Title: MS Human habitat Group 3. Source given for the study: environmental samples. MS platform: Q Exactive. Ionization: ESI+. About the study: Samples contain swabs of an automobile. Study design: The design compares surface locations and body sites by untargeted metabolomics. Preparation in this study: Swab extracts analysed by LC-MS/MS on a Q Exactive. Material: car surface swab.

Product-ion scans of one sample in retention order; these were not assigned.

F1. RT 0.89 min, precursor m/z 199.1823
big peaks [above 20% of base peak]: 199.181, 194.946, 177.957, 169.050, 158.964, 155.977, 146.963, 140.049, 135.946, 128.953, 100.077 | mid-size peaks [5-20%]: 181.088, 153.959, 131.976, 125.963, 125.004, 114.973, 106.994, 95.087, 95.051, 88.970, 83.087

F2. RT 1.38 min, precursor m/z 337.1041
big peaks [above 20% of base peak]: 337.104 | mid-size peaks [5-20%]: 315.889 | small peaks [below 5%]: 113.090, 95.928

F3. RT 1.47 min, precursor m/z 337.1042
big peaks [above 20% of base peak]: 337.104, 184.172 | small peaks [below 5%]: 88.994

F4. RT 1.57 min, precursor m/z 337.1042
big peaks [above 20% of base peak]: 337.104 | mid-size peaks [5-20%]: 297.878, 248.824, 130.019

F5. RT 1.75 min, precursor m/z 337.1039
big peaks [above 20% of base peak]: 337.104 | mid-size peaks [5-20%]: 315.891, 315.035 | small peaks [below 5%]: 334.005, 86.948

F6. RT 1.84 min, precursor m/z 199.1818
big peaks [above 20% of base peak]: 199.181, 194.946, 158.963, 153.958, 146.961, 135.945, 128.951, 125.003, 100.076 | mid-size peaks [5-20%]: 181.088, 177.958, 176.974, 176.015, 169.050, 158.005, 140.048, 125.962, 114.973, 107.952, 106.993, 95.050, 88.970

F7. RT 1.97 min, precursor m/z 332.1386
big peaks [above 20% of base peak]: 287.081, 177.068, 149.060 | mid-size peaks [5-20%]: 288.089, 178.073, 97.006 | small peaks [below 5%]: 99.082

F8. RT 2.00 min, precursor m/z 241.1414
big peaks [above 20% of base peak]: 241.141, 217.959, 194.943 | mid-size peaks [5-20%]: 207.140, 195.124, 181.051, 149.098, 107.087, 93.071, 84.961 | small peaks [below 5%]: 212.956, 185.969, 182.050, 179.107, 145.103, 119.087, 111.082, 95.087, 95.051, 89.061, 83.087, 79.871

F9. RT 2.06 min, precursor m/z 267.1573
big peaks [above 20% of base peak]: 267.161 | mid-size peaks [5-20%]: 209.119, 195.125, 89.061 | small peaks [below 5%]: 251.994, 244.890, 223.120, 220.908, 149.096, 133.088, 109.066, 99.045, 95.087, 81.071

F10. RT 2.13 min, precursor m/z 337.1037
big peaks [above 20% of base peak]: 213.959, 207.209, 105.876

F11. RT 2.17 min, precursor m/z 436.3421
big peaks [above 20% of base peak]: 167.033, 149.023 | mid-size peaks [5-20%]: 150.028 | small peaks [below 5%]: 409.247, 327.214, 272.130, 98.951

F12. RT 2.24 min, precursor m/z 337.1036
big peaks [above 20% of base peak]: 337.103 | small peaks [below 5%]: 172.178, 104.129

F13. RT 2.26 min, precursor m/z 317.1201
big peaks [above 20% of base peak]: 317.120 | mid-size peaks [5-20%]: 199.135 | small peaks [below 5%]: 206.188, 191.071, 166.207, 150.104, 149.061, 124.110

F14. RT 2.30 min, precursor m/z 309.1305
big peaks [above 20% of base peak]: 234.090, 234.069 | mid-size peaks [5-20%]: 93.948, 81.071

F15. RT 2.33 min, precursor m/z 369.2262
big peaks [above 20% of base peak]: 369.225, 301.006 | mid-size peaks [5-20%]: 124.089, 89.061 | small peaks [below 5%]: 324.026, 282.996, 276.906, 265.122, 202.944

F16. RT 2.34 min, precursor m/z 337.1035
big peaks [above 20% of base peak]: 337.103 | small peaks [below 5%]: 232.778, 221.749, 194.975

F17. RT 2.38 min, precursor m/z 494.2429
big peaks [above 20% of base peak]: 449.126, 297.153, 280.141, 279.138, 211.078, 177.067 | mid-size peaks [5-20%]: 450.131, 297.121, 273.070, 225.095, 178.072, 85.029 | small peaks [below 5%]: 341.662, 315.163, 298.155, 236.142, 97.006, 75.968

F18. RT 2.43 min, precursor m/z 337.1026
big peaks [above 20% of base peak]: 337.103 | small peaks [below 5%]: 149.073, 86.894

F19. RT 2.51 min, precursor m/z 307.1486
big peaks [above 20% of base peak]: 307.151 | mid-size peaks [5-20%]: 249.112, 181.050 | small peaks [below 5%]: 289.144, 198.020, 89.061

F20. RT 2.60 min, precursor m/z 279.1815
big peaks [above 20% of base peak]: 279.179, 149.023 | small peaks [below 5%]: 257.971, 256.910, 235.827, 228.915, 201.798, 200.921, 176.155, 150.028, 144.112, 136.165, 109.066, 99.046, 84.961

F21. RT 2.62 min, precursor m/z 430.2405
big peaks [above 20% of base peak]: 216.123, 159.067, 123.118 | mid-size peaks [5-20%]: 402.005, 327.199, 303.260, 217.130, 139.009, 115.040, 102.092, 89.061 | small peaks [below 5%]: 96.897, 84.082, 81.071

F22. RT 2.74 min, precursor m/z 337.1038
big peaks [above 20% of base peak]: 337.104, 149.072 | mid-size peaks [5-20%]: 125.000

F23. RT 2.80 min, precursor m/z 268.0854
big peaks [above 20% of base peak]: 263.080, 245.069, 227.059 | mid-size peaks [5-20%]: 264.087, 246.073, 209.118, 189.045, 105.035 | small peaks [below 5%]: 245.046, 228.065, 209.050, 191.109, 171.035, 123.081, 121.102, 109.103, 107.087, 99.045, 93.071, 81.071

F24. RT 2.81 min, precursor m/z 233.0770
big peaks [above 20% of base peak]: 233.077, 117.998, 99.987 | mid-size peaks [5-20%]: 211.985, 206.981, 188.971, 176.941, 88.023, 84.961 | small peaks [below 5%]: 101.061, 76.972

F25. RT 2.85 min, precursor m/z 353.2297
big peaks [above 20% of base peak]: 353.230 | mid-size peaks [5-20%]: 308.904, 230.143 | small peaks [below 5%]: 335.225, 335.190, 231.144, 212.920, 206.856, 119.869, 117.092

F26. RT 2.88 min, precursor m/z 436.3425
big peaks [above 20% of base peak]: 149.023 | mid-size peaks [5-20%]: 167.036, 150.028, 133.087, 89.061 | small peaks [below 5%]: 125.964

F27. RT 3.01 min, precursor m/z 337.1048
big peaks [above 20% of base peak]: 337.104 | mid-size peaks [5-20%]: 311.934, 286.339, 149.072, 133.100, 127.929, 86.983

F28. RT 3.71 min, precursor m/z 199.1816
big peaks [above 20% of base peak]: 199.181, 158.964, 153.956, 146.961, 140.048, 135.945, 128.951, 100.077, 88.970 | mid-size peaks [5-20%]: 181.088, 176.974, 169.052, 158.004, 125.963, 125.004, 114.973, 107.087, 95.087, 95.051, 93.071, 83.087, 81.071

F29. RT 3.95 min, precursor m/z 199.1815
big peaks [above 20% of base peak]: 199.180, 158.961, 153.956, 146.961, 135.945, 128.951, 100.077 | mid-size peaks [5-20%]: 181.088, 176.973, 169.051, 140.049, 125.963, 125.004, 114.973, 114.056, 107.952, 107.087, 97.066, 95.087, 95.050, 88.970, 81.071

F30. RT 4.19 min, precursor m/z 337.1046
big peaks [above 20% of base peak]: 337.104 | mid-size peaks [5-20%]: 296.154, 149.073 | small peaks [below 5%]: 151.113, 147.042

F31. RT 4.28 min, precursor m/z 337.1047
big peaks [above 20% of base peak]: 337.104 | mid-size peaks [5-20%]: 296.155, 149.072 | small peaks [below 5%]: 247.285

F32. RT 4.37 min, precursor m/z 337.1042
big peaks [above 20% of base peak]: 337.104, 296.261 | mid-size peaks [5-20%]: 149.072 | small peaks [below 5%]: 293.952, 125.961, 105.071

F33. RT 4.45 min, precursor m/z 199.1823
big peaks [above 20% of base peak]: 199.181, 158.964, 153.958, 146.961, 135.945, 128.951, 100.077 | mid-size peaks [5-20%]: 181.087, 177.959, 176.974, 169.052, 140.049, 125.963, 125.004, 114.973, 111.082, 109.103, 95.087, 95.050, 90.949, 88.970, 83.087

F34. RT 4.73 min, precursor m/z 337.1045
big peaks [above 20% of base peak]: 337.104 | mid-size peaks [5-20%]: 296.155, 149.072 | small peaks [below 5%]: 127.139

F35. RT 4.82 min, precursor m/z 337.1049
big peaks [above 20% of base peak]: 337.104, 149.073 | mid-size peaks [5-20%]: 296.155, 215.261, 113.931, 80.949 | small peaks [below 5%]: 114.898

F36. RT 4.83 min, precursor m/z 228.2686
big peaks [above 20% of base peak]: 228.272 | mid-size peaks [5-20%]: 109.103, 95.087 | small peaks [below 5%]: 224.044, 213.116, 189.116, 187.006, 183.178, 177.020, 175.150, 163.942, 159.008, 148.089, 124.088, 97.992, 97.103, 91.892, 87.875, 85.066, 84.961, 83.087, 81.071

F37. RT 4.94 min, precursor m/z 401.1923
big peaks [above 20% of base peak]: 401.193, 355.193, 310.192, 309.182 | mid-size peaks [5-20%]: 318.283, 114.002

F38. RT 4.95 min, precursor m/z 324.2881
big peaks [above 20% of base peak]: 324.287 | mid-size peaks [5-20%]: 277.144, 155.032, 123.118 | small peaks [below 5%]: 297.795, 212.861, 155.003, 95.087, 94.863

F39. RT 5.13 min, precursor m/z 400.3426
big peaks [above 20% of base peak]: 400.341, 311.295, 284.258, 172.133 | mid-size peaks [5-20%]: 355.193, 320.298, 285.267, 173.138 | small peaks [below 5%]: 383.200, 320.263, 309.188, 302.705, 176.782, 101.061, 85.103

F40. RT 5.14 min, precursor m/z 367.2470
big peaks [above 20% of base peak]: 367.245, 327.199, 321.246 | mid-size peaks [5-20%]: 324.331, 305.214, 198.771, 196.062, 109.103, 95.087

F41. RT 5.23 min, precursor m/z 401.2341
big peaks [above 20% of base peak]: 187.112 | mid-size peaks [5-20%]: 283.205, 188.115 | small peaks [below 5%]: 355.195, 284.213, 267.215, 241.199, 201.130, 187.088, 173.099

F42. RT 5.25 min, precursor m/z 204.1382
big peaks [above 20% of base peak]: 204.138 | mid-size peaks [5-20%]: 189.117, 149.023, 131.974, 113.964 | small peaks [below 5%]: 165.115, 160.052, 149.134, 148.087, 147.082, 145.102, 135.118, 121.103, 116.054, 107.087, 107.061, 88.058, 81.071

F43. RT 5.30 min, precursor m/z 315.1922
big peaks [above 20% of base peak]: 315.191, 149.060 | mid-size peaks [5-20%]: 271.209, 269.194, 231.140, 105.034, 95.087 | small peaks [below 5%]: 299.203, 299.168, 271.171, 270.195, 213.129, 199.149, 187.114, 175.113, 169.103, 150.064, 135.118, 123.118, 109.102, 106.088, 81.071

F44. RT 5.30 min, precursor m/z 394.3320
big peaks [above 20% of base peak]: 394.328 | small peaks [below 5%]: 349.240, 303.234, 287.205, 150.028, 149.025, 133.088, 109.102, 87.046

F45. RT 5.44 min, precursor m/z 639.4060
big peaks [above 20% of base peak]: 639.408 | mid-size peaks [5-20%]: 89.060, 87.045 | small peaks [below 5%]: 553.306, 392.221, 339.160, 311.299, 287.151, 283.266, 185.080, 184.076, 177.114, 175.134, 142.940, 133.087, 125.002, 117.092, 115.077, 101.061, 97.066, 87.041, 85.102

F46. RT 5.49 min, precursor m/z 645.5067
big peaks [above 20% of base peak]: 346.240, 345.237 | mid-size peaks [5-20%]: 345.201, 344.225, 343.222, 299.195, 133.086, 89.060 | small peaks [below 5%]: 347.250, 117.091, 90.978, 87.045

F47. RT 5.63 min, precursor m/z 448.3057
big peaks [above 20% of base peak]: 375.216, 319.154, 201.127, 145.065 | mid-size peaks [5-20%]: 376.219, 357.207, 329.211, 320.157, 302.147, 301.143, 283.133, 273.148, 257.190, 203.143, 202.131 | small peaks [below 5%]: 274.156, 258.197, 255.141, 201.101, 147.082, 146.070, 145.088

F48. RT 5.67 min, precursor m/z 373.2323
big peaks [above 20% of base peak]: 373.232, 328.230, 327.227, 90.977 | small peaks [below 5%]: 329.238, 201.127

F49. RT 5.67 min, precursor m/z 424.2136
big peaks [above 20% of base peak]: 356.196, 355.193, 338.185, 337.182, 335.167 | mid-size peaks [5-20%]: 353.183, 336.177, 333.150 | small peaks [below 5%]: 378.217, 339.187, 243.070, 95.087, 89.061, 81.071

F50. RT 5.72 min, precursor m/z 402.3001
big peaks [above 20% of base peak]: 329.211, 274.152, 273.148, 189.127, 141.091, 133.065 | mid-size peaks [5-20%]: 330.214, 245.190, 190.131, 185.081, 171.138, 134.070, 129.018 | small peaks [below 5%]: 347.226, 255.141, 157.015, 142.096, 105.071

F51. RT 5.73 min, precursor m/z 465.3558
big peaks [above 20% of base peak]: 465.355 | mid-size peaks [5-20%]: 355.193, 239.152, 171.138, 133.086, 89.060 | small peaks [below 5%]: 431.257, 421.356, 353.234, 337.188, 335.169, 233.193, 172.143, 112.088, 103.040, 95.087, 87.093, 87.045, 85.102, 85.077, 81.890, 81.071

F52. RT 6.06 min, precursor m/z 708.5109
big peaks [above 20% of base peak]: 664.456, 663.453, 608.394, 607.390, 552.331, 551.328, 496.268, 495.265, 440.206, 439.203, 383.140 | mid-size peaks [5-20%]: 665.459, 609.397, 497.272, 384.144, 327.077 | small peaks [below 5%]: 553.333, 441.209, 328.081

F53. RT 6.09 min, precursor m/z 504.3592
big peaks [above 20% of base peak]: 459.305, 403.240, 348.180, 347.177, 291.114, 235.052 | mid-size peaks [5-20%]: 460.312, 404.245, 292.121, 85.077 | small peaks [below 5%]: 492.913, 447.354, 428.276, 304.937, 124.012, 87.093

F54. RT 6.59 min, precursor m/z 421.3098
big peaks [above 20% of base peak]: 421.310 | mid-size peaks [5-20%]: 366.250, 365.247 | small peaks [below 5%]: 375.222, 359.213, 358.217, 357.209, 355.196, 310.192, 309.184, 195.124, 189.007, 174.991, 173.013, 112.088, 110.073, 89.061, 85.077

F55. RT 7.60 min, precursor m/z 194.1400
big peaks [above 20% of base peak]: 194.143, 177.113, 153.113, 152.120, 151.100, 150.103, 149.082, 138.103, 136.087, 124.087, 123.067, 122.071, 112.087, 111.092, 110.072, 109.076, 108.056, 98.072, 97.076, 95.061, 85.077, 83.061

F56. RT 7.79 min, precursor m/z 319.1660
big peaks [above 20% of base peak]: 319.166, 184.889 | mid-size peaks [5-20%]: 274.854 | small peaks [below 5%]: 308.784, 280.075, 278.143, 256.848, 255.863, 252.876, 238.119, 237.116, 234.863, 216.852, 213.117, 182.895, 163.966, 149.073, 107.062, 90.978, 82.946, 80.949

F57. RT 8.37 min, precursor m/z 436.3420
big peaks [above 20% of base peak]: 149.023 | mid-size peaks [5-20%]: 167.036, 150.028 | small peaks [below 5%]: 390.655, 342.916, 276.042, 108.024, 80.052

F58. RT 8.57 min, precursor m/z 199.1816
big peaks [above 20% of base peak]: 199.181, 194.943, 177.957, 158.963, 155.974, 153.956, 146.961, 135.945, 128.951, 100.076 | mid-size peaks [5-20%]: 176.985, 176.973, 159.971, 156.984, 140.049, 131.974, 125.963, 125.004, 114.972, 113.965, 95.050, 88.970

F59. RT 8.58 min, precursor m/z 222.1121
big peaks [above 20% of base peak]: 222.116, 200.972, 178.125, 177.956, 156.982, 155.974, 119.049, 113.965 | mid-size peaks [5-20%]: 205.125, 184.074, 174.996, 165.056, 163.041, 159.971, 141.961, 137.966, 135.046, 132.960, 114.949, 93.071, 91.055, 89.061

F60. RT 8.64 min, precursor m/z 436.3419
big peaks [above 20% of base peak]: 149.025 | mid-size peaks [5-20%]: 167.036, 150.029 | small peaks [below 5%]: 298.250, 122.101, 119.029, 80.887
